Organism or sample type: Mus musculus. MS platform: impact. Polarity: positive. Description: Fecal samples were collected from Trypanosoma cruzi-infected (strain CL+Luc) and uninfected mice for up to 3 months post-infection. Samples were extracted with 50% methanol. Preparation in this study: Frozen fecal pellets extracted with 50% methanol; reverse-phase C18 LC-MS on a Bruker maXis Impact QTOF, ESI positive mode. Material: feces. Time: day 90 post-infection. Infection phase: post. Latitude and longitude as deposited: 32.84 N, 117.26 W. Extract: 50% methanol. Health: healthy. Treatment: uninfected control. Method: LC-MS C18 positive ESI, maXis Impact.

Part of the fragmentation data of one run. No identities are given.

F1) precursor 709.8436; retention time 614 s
117.095 [402],
175.137 [264],
363.202 [281],
389.252 [349],
425.266 [346],
447.293 [308],
454.286 [296],
505.339 [308],
512.328 [369],
687.467 [1000],
687.801 [952],
688.137 [704],
707.460 [273],
707.805 [344]

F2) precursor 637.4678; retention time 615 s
117.096 [405],
175.135 [365],
389.255 [460],
395.254 [348],
447.297 [577],
505.332 [434],
563.374 [481],
621.417 [413],
634.098 [450],
634.432 [770],
634.917 [791],
635.166 [1000],
635.417 [694],
635.667 [374]

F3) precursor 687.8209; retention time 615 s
87.050 [474],
99.085 [491],
117.095 [1000],
157.127 [498],
175.137 [597],
389.253 [513],
447.297 [642],
505.337 [513],
563.380 [496],
621.419 [606],
679.462 [459],
684.963 [609],
685.219 [823],
685.465 [776]

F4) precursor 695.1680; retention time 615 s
117.095 [975],
377.215 [572],
389.255 [604],
403.253 [831],
409.269 [671],
432.272 [753],
447.296 [880],
461.293 [1000],
490.316 [767],
505.337 [574],
519.335 [576],
548.359 [679],
673.125 [613],
692.792 [551]

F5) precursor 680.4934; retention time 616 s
117.095 [907],
175.137 [770],
389.256 [669],
410.261 [1000],
438.290 [679],
439.282 [687],
447.294 [722],
467.311 [630],
468.304 [724],
497.320 [773],
505.334 [633],
677.448 [635],
677.785 [655],
678.452 [718]

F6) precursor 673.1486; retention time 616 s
87.049 [248],
99.085 [227],
108.089 [265],
115.080 [330],
117.095 [578],
137.110 [259],
157.127 [359],
175.137 [482],
233.178 [216],
389.258 [261],
447.296 [378],
505.337 [321],
563.376 [261],
671.443 [1000]

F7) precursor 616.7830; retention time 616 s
117.095 [696],
373.242 [582],
375.238 [567],
380.250 [583],
389.254 [641],
402.262 [717],
409.270 [695],
431.284 [757],
433.282 [731],
438.294 [485],
447.295 [1000],
460.302 [702],
467.310 [653],
489.324 [559]

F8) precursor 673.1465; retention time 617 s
87.048 [429],
99.084 [268],
108.091 [454],
115.079 [289],
117.095 [821],
157.126 [427],
175.138 [495],
389.251 [601],
391.233 [304],
446.285 [281],
447.294 [420],
449.272 [294],
505.335 [498],
671.441 [1000]

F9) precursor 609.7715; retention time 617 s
99.085 [486],
108.090 [587],
115.080 [378],
117.095 [859],
157.127 [485],
175.136 [478],
233.179 [393],
313.204 [411],
331.211 [374],
389.255 [715],
438.292 [372],
447.295 [1000],
505.336 [794],
563.380 [700]

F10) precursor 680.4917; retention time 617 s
117.095 [899],
175.136 [606],
380.249 [588],
381.241 [582],
389.254 [657],
391.235 [545],
409.269 [578],
410.261 [797],
438.289 [613],
439.281 [869],
447.294 [1000],
468.302 [682],
497.322 [636],
526.347 [553]

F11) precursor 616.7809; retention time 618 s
117.095 [797],
373.241 [485],
380.248 [545],
389.255 [691],
402.262 [723],
409.269 [570],
431.280 [611],
433.276 [715],
438.292 [557],
447.294 [1000],
460.303 [802],
467.310 [531],
489.322 [581],
505.335 [532]

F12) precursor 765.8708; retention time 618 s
117.095 [70],
175.137 [47],
447.289 [46],
687.799 [41],
737.507 [45],
750.843 [45],
764.194 [1000]

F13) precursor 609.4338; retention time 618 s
87.049 [390],
108.090 [482],
117.096 [726],
157.127 [451],
175.137 [559],
380.248 [420],
389.254 [795],
438.289 [435],
447.295 [1000],
467.311 [499],
505.336 [748],
563.378 [769]

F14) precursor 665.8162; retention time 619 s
117.095 [452],
175.138 [311],
388.247 [344],
389.253 [385],
409.270 [326],
417.267 [366],
446.288 [374],
447.296 [355],
475.307 [275],
504.331 [296],
662.949 [557],
663.198 [711],
663.447 [1000],
663.701 [436]

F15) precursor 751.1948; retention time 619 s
87.048 [333],
99.085 [425],
115.079 [416],
117.095 [1000],
133.090 [315],
157.126 [401],
175.135 [357],
447.295 [458],
505.337 [318],
563.377 [320],
673.126 [403],
702.136 [313],
736.493 [353],
749.522 [486]

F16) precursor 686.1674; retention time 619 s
117.096 [179],
381.238 [120],
389.254 [188],
439.282 [121],
447.294 [216],
468.301 [131],
505.337 [196],
563.379 [158],
621.420 [169],
679.459 [156],
682.454 [650],
682.791 [1000],
683.123 [799],
683.460 [316]

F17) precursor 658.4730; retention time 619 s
87.050 [362],
108.091 [482],
117.095 [1000],
157.126 [526],
175.137 [674],
233.178 [482],
313.201 [354],
389.251 [540],
424.275 [370],
447.294 [646],
477.306 [411],
505.341 [614],
563.381 [423],
621.418 [405]

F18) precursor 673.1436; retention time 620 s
117.096 [757],
175.137 [532],
380.250 [531],
389.252 [853],
417.265 [626],
438.290 [526],
446.289 [633],
447.294 [1000],
463.291 [532],
504.331 [475],
505.335 [708],
563.376 [721],
621.423 [814],
671.442 [666]

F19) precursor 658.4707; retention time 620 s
87.049 [620],
99.085 [492],
108.090 [672],
115.080 [505],
117.095 [1000],
157.128 [517],
175.137 [768],
389.253 [614],
405.249 [467],
424.276 [469],
447.293 [944],
505.337 [717],
563.379 [638],
621.420 [660]

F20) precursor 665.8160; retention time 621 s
117.095 [453],
380.249 [431],
389.254 [518],
409.269 [399],
417.270 [423],
438.291 [419],
446.292 [446],
447.296 [535],
475.309 [414],
504.329 [417],
505.338 [374],
662.952 [702],
663.200 [857],
663.448 [1000]

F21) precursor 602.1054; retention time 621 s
117.095 [466],
175.136 [359],
313.201 [374],
351.228 [376],
380.249 [718],
389.254 [820],
409.272 [731],
409.771 [388],
438.290 [823],
438.795 [425],
447.296 [1000],
467.313 [533],
496.332 [466],
505.335 [564]

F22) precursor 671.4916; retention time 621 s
99.084 [360],
117.096 [604],
389.254 [603],
417.266 [387],
438.291 [376],
447.294 [669],
504.330 [383],
505.336 [585],
563.380 [387],
621.420 [458],
667.784 [435],
668.116 [969],
668.453 [1000],
668.786 [581]

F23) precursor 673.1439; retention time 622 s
117.095 [551],
388.247 [591],
389.253 [977],
405.248 [581],
417.267 [579],
438.292 [547],
446.290 [638],
447.294 [1000],
467.308 [512],
475.306 [712],
505.336 [854],
563.374 [681],
621.417 [712],
637.415 [581]

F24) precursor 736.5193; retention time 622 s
99.086 [392],
115.080 [461],
117.096 [1000],
133.089 [409],
175.137 [542],
233.178 [404],
389.253 [497],
447.294 [538],
453.296 [423],
505.342 [417],
623.398 [405],
721.486 [508],
721.823 [583],
732.993 [560]

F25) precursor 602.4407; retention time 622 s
117.096 [693],
175.137 [375],
313.202 [482],
351.227 [387],
380.249 [824],
389.253 [1000],
409.271 [829],
409.770 [419],
438.289 [918],
438.793 [385],
447.295 [988],
467.312 [702],
467.812 [388],
505.335 [630]

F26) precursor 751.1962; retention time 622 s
117.095 [1000],
175.137 [603],
389.246 [791],
418.257 [556],
447.290 [964],
505.328 [904],
563.368 [692],
621.416 [668],
679.459 [670],
721.488 [662],
721.825 [500],
736.160 [667],
736.503 [760],
737.498 [474]

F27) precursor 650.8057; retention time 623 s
117.096 [955],
380.249 [544],
389.253 [682],
395.253 [580],
409.271 [680],
419.262 [861],
424.276 [890],
447.294 [771],
453.295 [1000],
467.311 [549],
482.317 [903],
496.330 [520],
505.339 [525],
511.335 [539]

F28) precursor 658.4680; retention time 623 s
117.095 [1000],
389.254 [980],
409.271 [636],
419.265 [641],
424.275 [759],
438.291 [589],
447.293 [975],
453.296 [617],
505.337 [874],
511.339 [637],
563.378 [762],
593.387 [759],
621.419 [825],
651.431 [832]

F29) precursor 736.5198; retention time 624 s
99.086 [656],
117.095 [753],
157.127 [667],
175.138 [680],
389.254 [742],
425.262 [723],
447.295 [732],
483.307 [697],
505.334 [779],
512.325 [645],
621.417 [655],
679.457 [603],
721.481 [1000],
733.250 [674]

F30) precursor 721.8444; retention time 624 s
99.086 [433],
115.080 [433],
117.095 [1000],
133.089 [448],
157.126 [543],
175.137 [571],
389.255 [517],
447.295 [425],
482.313 [400],
489.316 [434],
490.316 [437],
621.416 [458],
673.115 [405],
719.475 [513]

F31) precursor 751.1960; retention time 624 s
99.085 [435],
117.094 [494],
389.249 [501],
447.291 [603],
505.327 [674],
563.370 [637],
621.418 [607],
679.457 [522],
721.488 [720],
721.824 [540],
722.158 [458],
736.159 [1000],
736.503 [714],
737.496 [434]

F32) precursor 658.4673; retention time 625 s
117.094 [808],
389.253 [845],
409.269 [742],
419.262 [748],
424.274 [807],
438.288 [812],
447.294 [914],
453.297 [927],
505.335 [863],
563.376 [802],
621.417 [1000]

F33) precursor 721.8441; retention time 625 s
99.086 [475],
117.095 [1000],
133.090 [492],
157.126 [733],
175.135 [750],
389.253 [601],
431.278 [623],
438.292 [493],
447.295 [768],
461.292 [698],
505.335 [768],
563.378 [539],
621.413 [512],
679.457 [517]

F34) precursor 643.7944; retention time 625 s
108.091 [723],
115.079 [554],
117.095 [898],
157.126 [624],
175.137 [600],
389.253 [743],
447.294 [944],
489.319 [488],
505.335 [744],
563.377 [497],
621.420 [597],
640.933 [617],
641.191 [939],
641.436 [1000]

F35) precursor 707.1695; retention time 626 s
99.085 [388],
108.089 [405],
115.079 [388],
117.094 [1000],
157.128 [389],
175.135 [751],
389.254 [454],
424.271 [478],
447.292 [624],
505.337 [401],
621.415 [363],
679.464 [518],
681.448 [348],
705.499 [689]

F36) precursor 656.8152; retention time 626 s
117.095 [586],
389.252 [598],
409.267 [344],
424.274 [445],
447.292 [669],
453.294 [489],
467.312 [324],
482.320 [577],
505.338 [519],
563.377 [547],
621.421 [470],
651.432 [459],
653.435 [1000],
653.776 [656]

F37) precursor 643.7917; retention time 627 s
117.095 [777],
175.137 [521],
389.255 [572],
431.280 [549],
433.281 [559],
447.295 [873],
505.337 [830],
563.379 [572],
607.405 [682],
621.417 [597],
640.936 [822],
641.188 [1000],
641.439 [958],
641.688 [670]

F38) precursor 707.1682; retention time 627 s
99.085 [714],
117.095 [1000],
157.126 [873],
175.137 [932],
389.253 [583],
410.258 [548],
438.286 [702],
447.293 [715],
453.294 [545],
468.305 [556],
505.335 [718],
679.461 [734],
705.493 [609]

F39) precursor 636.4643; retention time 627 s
117.095 [543],
175.136 [449],
373.240 [617],
389.256 [634],
402.263 [804],
409.271 [585],
431.282 [1000],
433.279 [603],
438.291 [565],
438.792 [454],
447.294 [786],
460.303 [811],
467.311 [630],
489.318 [535]

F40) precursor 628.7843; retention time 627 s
87.050 [598],
99.085 [524],
108.090 [733],
115.080 [492],
117.096 [1000],
157.127 [586],
175.137 [593],
233.177 [429],
389.250 [760],
447.295 [845],
496.333 [411],
505.337 [693],
563.380 [572],
621.423 [703]

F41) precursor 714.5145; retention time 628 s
117.095 [561],
380.248 [577],
432.270 [526],
447.294 [629],
461.292 [592],
490.318 [583],
505.339 [612],
519.337 [639],
658.116 [558],
658.449 [854],
692.138 [898],
692.473 [1000],
710.983 [698],
711.233 [501]

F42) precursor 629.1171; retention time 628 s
87.049 [288],
108.089 [334],
117.095 [705],
157.127 [424],
175.137 [518],
389.253 [580],
438.292 [399],
447.295 [846],
467.312 [305],
496.340 [288],
505.335 [512],
563.376 [584],
621.421 [689],
627.416 [1000]

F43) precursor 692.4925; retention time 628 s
115.079 [462],
117.095 [984],
157.128 [504],
175.138 [612],
233.179 [597],
389.253 [648],
446.288 [475],
447.294 [946],
505.337 [687],
563.377 [555],
621.424 [450],
679.468 [502],
688.966 [1000],
689.226 [557]

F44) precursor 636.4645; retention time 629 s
117.095 [660],
375.236 [695],
380.252 [767],
389.253 [668],
402.263 [763],
409.270 [778],
431.282 [1000],
433.279 [753],
438.291 [742],
447.296 [843],
460.305 [882],
460.805 [571],
467.312 [591],
491.319 [629]

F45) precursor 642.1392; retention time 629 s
117.096 [641],
175.138 [536],
389.254 [898],
431.285 [563],
433.277 [757],
438.293 [565],
447.296 [978],
491.323 [678],
505.336 [1000],
563.379 [595],
607.403 [600],
638.674 [599],
638.924 [785],
639.107 [525]

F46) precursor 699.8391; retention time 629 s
117.095 [813],
175.137 [596],
380.252 [597],
381.237 [767],
409.271 [813],
439.280 [690],
447.296 [767],
468.302 [1000],
497.327 [756],
526.345 [778],
643.439 [796],
643.774 [903],
644.103 [621],
697.456 [755]

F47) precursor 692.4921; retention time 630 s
117.095 [849],
157.126 [722],
175.137 [659],
389.253 [830],
409.268 [612],
417.267 [780],
438.287 [589],
446.290 [803],
447.297 [930],
475.309 [863],
505.337 [1000],
679.463 [971],
688.967 [990],
689.473 [663]

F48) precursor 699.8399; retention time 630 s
117.095 [743],
381.241 [660],
389.252 [741],
409.268 [844],
410.259 [986],
438.290 [786],
439.280 [995],
447.294 [849],
468.302 [1000],
497.323 [928],
526.342 [697],
643.437 [851],
643.774 [800],
697.461 [638]

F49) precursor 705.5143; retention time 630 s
117.095 [167],
380.253 [165],
389.254 [198],
438.291 [175],
439.280 [222],
447.290 [199],
505.336 [212],
526.347 [165],
621.416 [165],
679.460 [206],
701.801 [636],
702.138 [1000],
702.473 [925],
702.805 [415]

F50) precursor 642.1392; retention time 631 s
117.095 [876],
375.237 [622],
380.247 [528],
389.249 [565],
447.295 [840],
460.304 [575],
467.305 [492],
489.319 [728],
505.337 [618],
549.362 [588],
563.380 [701],
607.405 [514],
621.420 [1000],
639.097 [730]

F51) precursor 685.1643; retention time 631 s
117.095 [1000],
359.224 [642],
388.247 [811],
389.252 [651],
405.249 [592],
409.268 [805],
417.265 [831],
438.288 [682],
446.289 [908],
447.294 [916],
475.307 [861],
504.331 [770],
505.336 [661],
533.354 [583]

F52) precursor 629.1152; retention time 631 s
117.096 [537],
175.137 [427],
313.201 [332],
380.250 [337],
389.253 [703],
409.269 [485],
438.292 [630],
447.295 [1000],
467.311 [499],
496.331 [394],
505.337 [683],
563.377 [642],
621.420 [785],
622.425 [383]

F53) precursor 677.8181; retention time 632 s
87.048 [241],
108.091 [314],
117.095 [408],
157.126 [277],
175.137 [377],
233.178 [241],
389.254 [327],
447.294 [382],
563.380 [245],
621.418 [293],
674.945 [572],
675.197 [909],
675.445 [1000],
675.695 [355]

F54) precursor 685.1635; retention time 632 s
117.095 [773],
380.248 [662],
388.247 [673],
389.251 [597],
409.270 [571],
417.266 [883],
438.291 [657],
446.289 [706],
447.294 [943],
467.311 [591],
475.308 [1000],
505.333 [528],
533.351 [542],
563.380 [530]

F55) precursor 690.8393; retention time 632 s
117.095 [526],
388.247 [441],
389.254 [660],
447.295 [706],
504.327 [437],
505.338 [514],
563.375 [446],
621.422 [421],
687.463 [932],
687.796 [785],
688.466 [951],
688.723 [1000],
688.967 [860],
689.219 [511]

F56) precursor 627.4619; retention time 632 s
117.095 [384],
175.137 [367],
186.127 [291],
380.250 [325],
389.252 [580],
409.268 [406],
438.291 [433],
447.296 [1000],
467.310 [437],
496.333 [354],
505.335 [679],
563.378 [599],
621.419 [540],
624.429 [276]

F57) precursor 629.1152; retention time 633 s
117.095 [471],
371.244 [392],
380.250 [351],
389.254 [824],
409.271 [410],
438.290 [596],
447.296 [1000],
467.310 [453],
496.334 [410],
505.337 [759],
563.378 [614],
621.417 [721]

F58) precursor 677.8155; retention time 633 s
117.095 [607],
175.136 [527],
389.255 [574],
409.271 [491],
419.264 [524],
438.292 [508],
447.295 [548],
505.338 [583],
563.379 [440],
621.424 [575],
674.944 [770],
675.196 [1000],
675.448 [846],
675.694 [465]

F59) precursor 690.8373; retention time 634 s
117.094 [345],
447.296 [330],
504.328 [331],
505.334 [330],
621.417 [354],
679.462 [369],
687.127 [538],
687.463 [955],
687.796 [831],
688.133 [378],
688.467 [840],
688.713 [1000],
688.970 [704],
689.216 [458]

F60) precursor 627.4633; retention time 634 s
117.095 [561],
175.136 [519],
313.203 [385],
380.249 [493],
389.253 [840],
409.269 [448],
438.291 [593],
447.295 [1000],
467.310 [499],
496.329 [388],
505.338 [720],
563.376 [739],
621.420 [857],
624.424 [396]

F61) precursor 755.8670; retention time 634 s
87.049 [722],
117.094 [775],
133.092 [613],
417.263 [535],
431.282 [758],
482.311 [673],
512.330 [1000],
621.424 [590],
677.461 [750],
677.795 [597],
678.135 [735],
692.128 [558],
692.471 [593],
753.505 [733]

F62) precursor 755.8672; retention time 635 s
99.086 [525],
117.095 [888],
233.180 [484],
389.255 [541],
438.288 [492],
454.283 [488],
460.304 [578],
483.307 [468],
505.333 [459],
621.419 [468],
677.462 [782],
677.794 [1000],
741.172 [613],
753.506 [499]

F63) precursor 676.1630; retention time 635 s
117.094 [756],
175.136 [596],
389.255 [822],
419.263 [589],
424.274 [699],
438.288 [746],
447.291 [1000],
453.296 [666],
482.315 [653],
505.336 [668],
621.418 [737],
673.122 [790],
673.461 [914],
673.708 [678]

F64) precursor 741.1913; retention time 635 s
117.095 [845],
175.135 [946],
395.254 [1000],
446.288 [798],
447.292 [725],
475.309 [863],
511.334 [733],
563.383 [800],
678.136 [849],
692.136 [798],
692.468 [919],
692.810 [790],
721.488 [826],
737.505 [813]

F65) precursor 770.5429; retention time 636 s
157.126 [505],
389.254 [562],
447.290 [691],
505.330 [631],
563.366 [664],
621.412 [547],
677.464 [484],
679.460 [607],
692.460 [507],
737.501 [648],
740.837 [755],
741.168 [558],
755.496 [657],
755.845 [1000]

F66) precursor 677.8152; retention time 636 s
117.095 [786],
380.247 [618],
389.253 [733],
395.254 [676],
419.263 [652],
424.274 [806],
447.294 [1000],
453.295 [662],
482.318 [708],
563.379 [723],
621.416 [827],
674.946 [737],
675.195 [911],
675.445 [643]

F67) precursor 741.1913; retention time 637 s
99.084 [792],
133.089 [780],
175.137 [903],
366.231 [770],
389.251 [900],
460.301 [761],
461.291 [831],
490.319 [853],
505.339 [767],
548.354 [889],
563.379 [750],
677.794 [780],
726.484 [1000],
737.508 [1000]

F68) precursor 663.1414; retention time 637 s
108.091 [669],
115.080 [390],
117.095 [1000],
157.128 [560],
175.137 [653],
389.252 [509],
409.270 [460],
433.279 [412],
447.297 [573],
505.333 [502],
549.366 [444],
563.380 [511],
621.418 [622],
661.470 [481]

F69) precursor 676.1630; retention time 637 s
117.095 [625],
175.137 [609],
366.233 [537],
389.255 [837],
424.274 [773],
438.290 [622],
447.294 [1000],
453.294 [810],
482.314 [662],
505.337 [705],
563.379 [759],
621.419 [740],
673.125 [762],
673.956 [743]

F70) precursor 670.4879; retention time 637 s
117.095 [542],
361.221 [478],
389.252 [600],
395.254 [852],
409.270 [717],
419.265 [642],
424.273 [1000],
438.290 [829],
447.293 [582],
453.297 [694],
467.311 [604],
482.317 [586],
505.338 [477],
511.341 [583]

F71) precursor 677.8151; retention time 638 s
117.096 [1000],
389.254 [650],
409.270 [916],
424.274 [698],
447.297 [915],
467.309 [682],
563.379 [682],
621.416 [780]

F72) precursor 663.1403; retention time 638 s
108.090 [683],
117.095 [716],
175.136 [767],
375.239 [647],
389.252 [938],
402.259 [810],
431.281 [753],
433.277 [661],
438.295 [723],
447.297 [1000],
460.304 [798],
505.337 [921],
563.379 [927],
621.419 [746]

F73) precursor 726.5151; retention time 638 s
117.095 [755],
175.137 [587],
419.262 [612],
424.276 [633],
446.291 [553],
447.299 [759],
453.296 [720],
505.339 [538],
677.459 [697],
677.794 [1000],
679.461 [697],
707.151 [621],
707.476 [591],
723.488 [856]

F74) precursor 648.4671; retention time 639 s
108.091 [424],
117.094 [334],
175.136 [378],
380.248 [405],
389.253 [546],
438.288 [344],
447.294 [520],
467.313 [308],
505.339 [634],
563.374 [517],
621.417 [416],
628.765 [1000],
629.096 [826],
646.768 [529]

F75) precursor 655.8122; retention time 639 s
117.096 [351],
373.240 [420],
380.251 [391],
389.254 [406],
402.261 [587],
409.269 [458],
431.284 [371],
447.295 [506],
460.300 [405],
467.313 [426],
652.935 [758],
653.184 [1000],
653.434 [865],
653.681 [405]

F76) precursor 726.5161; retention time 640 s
117.096 [748],
175.137 [1000],
389.252 [579],
439.280 [577],
446.283 [581],
447.292 [776],
453.291 [713],
475.310 [566],
497.323 [613],
505.338 [620],
511.337 [576],
563.374 [694],
679.462 [799],
723.489 [795]

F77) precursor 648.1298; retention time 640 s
108.091 [595],
117.095 [745],
157.127 [565],
175.137 [732],
389.255 [972],
409.270 [630],
438.289 [685],
447.295 [815],
467.311 [622],
496.327 [446],
505.334 [916],
563.376 [1000],
621.421 [835],
628.762 [615]

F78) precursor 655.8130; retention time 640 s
380.248 [641],
389.255 [521],
402.261 [713],
409.269 [595],
431.284 [652],
433.279 [640],
438.290 [759],
447.295 [534],
460.303 [768],
489.324 [501],
652.931 [738],
653.180 [914],
653.432 [1000],
653.684 [490]

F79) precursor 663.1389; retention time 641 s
117.095 [746],
375.237 [697],
389.251 [705],
402.264 [648],
409.271 [680],
431.282 [663],
447.293 [1000],
505.336 [699],
563.376 [718],
607.406 [642],
621.421 [806]

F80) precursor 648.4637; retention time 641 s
117.095 [558],
157.128 [386],
175.136 [432],
313.202 [615],
380.249 [426],
389.251 [987],
409.268 [609],
438.292 [618],
447.295 [888],
467.313 [832],
496.335 [436],
505.333 [886],
563.378 [751],
621.421 [1000]

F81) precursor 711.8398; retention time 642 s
108.090 [401],
117.095 [486],
157.127 [391],
175.138 [333],
233.179 [351],
417.268 [411],
447.294 [371],
505.340 [387],
563.375 [323],
662.791 [360],
663.120 [361],
709.472 [361],
709.986 [780],
710.236 [1000]

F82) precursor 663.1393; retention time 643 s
117.095 [478],
389.252 [498],
402.262 [524],
409.270 [481],
431.280 [427],
433.278 [484],
447.295 [1000],
467.314 [505],
489.322 [424],
491.322 [488],
621.421 [429]

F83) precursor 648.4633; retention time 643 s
117.095 [759],
175.136 [532],
380.249 [573],
389.253 [981],
409.269 [727],
438.290 [808],
447.295 [1000],
467.313 [938],
496.334 [509],
505.336 [900],
525.353 [472],
563.378 [780],
621.420 [989]

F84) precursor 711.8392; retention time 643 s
117.096 [624],
389.253 [454],
409.272 [555],
417.268 [525],
438.291 [673],
446.286 [566],
447.294 [688],
504.329 [475],
505.335 [506],
563.377 [468],
621.418 [553],
679.458 [534],
709.982 [598],
710.237 [1000]

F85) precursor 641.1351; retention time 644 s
117.095 [434],
175.137 [384],
380.249 [674],
389.252 [705],
409.270 [1000],
409.771 [503],
438.291 [921],
447.294 [786],
467.312 [751],
467.813 [436],
496.334 [585],
496.833 [354],
505.336 [560],
525.354 [369]

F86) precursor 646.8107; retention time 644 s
117.096 [506],
380.246 [333],
389.253 [769],
409.272 [552],
438.290 [571],
447.295 [1000],
467.312 [410],
496.331 [373],
505.336 [598],
525.353 [338],
563.378 [594],
621.419 [691],
622.425 [331],
643.769 [551]

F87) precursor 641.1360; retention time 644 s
117.095 [514],
351.226 [444],
380.249 [734],
389.254 [887],
409.271 [982],
409.772 [466],
438.290 [1000],
438.794 [571],
447.294 [965],
467.311 [907],
496.332 [713],
496.835 [387],
505.335 [540],
525.351 [403]

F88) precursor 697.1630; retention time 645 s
117.095 [1000],
175.137 [595],
389.253 [580],
409.267 [622],
419.263 [747],
424.274 [593],
438.288 [604],
447.294 [902],
482.317 [750],
505.337 [564],
621.423 [575],
648.782 [673],
677.461 [570],
677.791 [604]

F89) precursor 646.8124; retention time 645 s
117.096 [382],
380.248 [539],
389.255 [659],
409.270 [512],
438.292 [686],
438.793 [404],
447.296 [1000],
467.310 [538],
496.332 [476],
505.336 [663],
525.352 [318],
563.378 [673],
621.421 [682],
622.427 [277]

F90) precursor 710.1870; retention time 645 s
389.251 [497],
438.292 [438],
446.282 [401],
447.294 [604],
505.335 [506],
562.368 [385],
563.373 [403],
621.418 [517],
679.460 [588],
695.459 [452],
706.474 [473],
706.811 [929],
707.146 [1000],
707.478 [833]

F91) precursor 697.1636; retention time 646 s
117.096 [758],
175.137 [603],
389.254 [691],
409.269 [606],
419.265 [620],
438.295 [671],
447.293 [1000],
453.298 [680],
482.319 [612],
505.335 [639],
540.356 [638],
563.376 [607],
621.419 [646],
679.460 [610]
